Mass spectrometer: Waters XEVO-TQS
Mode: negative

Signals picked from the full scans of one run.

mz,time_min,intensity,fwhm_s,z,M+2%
449.917,5.42,3.5e6,42,-,-
201.022,5.42,2.3e6,32,-,-
124.003,5.42,2.3e6,26,-,-
478.467,5.42,2.1e6,24,-,-
253.326,5.42,1.8e6,24,-,-
253.390,5.42,1.4e6,18,-,-
126.052,5.42,1.3e6,29,-,-
125.732,5.42,1.2e6,21,-,-
216.963,5.46,8.2e6,69,-,-
216.771,5.46,7.4e6,66,-,-
216.899,5.46,6.9e6,95,-,-
255.246,5.46,4.0e6,113,-,-
216.450,5.46,3.5e6,71,-,-
151.085,5.46,3.1e6,24,-,-
298.906,5.46,2.9e6,37,-,-
172.468,5.46,2.2e6,18,-,-
137.192,5.46,1.7e6,42,-,-
298.586,5.46,1.7e6,16,-,-
256.014,5.46,1.4e6,21,-,-
125.796,5.46,1.2e6,87,-,-
217.027,5.51,9.8e6,29,-,-
217.155,5.51,8.1e6,50,-,-
120.738,5.51,6.7e6,26,-,-
216.578,5.51,5.7e6,53,-,-
255.118,5.51,5.2e6,82,-,-
117.089,5.51,2.7e6,34,-,-
169.907,5.51,2.4e6,16,-,-
283.670,5.51,2.1e6,21,-,-
170.291,5.51,2.0e6,18,-,-
298.778,5.51,1.9e6,11,-,-
200.829,5.51,1.7e6,79,-,-
125.924,5.51,1.6e6,47,-,-
158.575,5.51,1.5e6,21,-,-
201.086,5.51,1.5e6,50,-,-
284.054,5.51,1.1e6,13,-,-
125.540,5.51,1.1e6,18,-,-
120.866,5.55,6.4e6,34,-,-
164.465,5.55,6.2e6,26,-,-
120.994,5.55,5.5e6,32,-,-
164.401,5.55,4.0e6,26,-,-
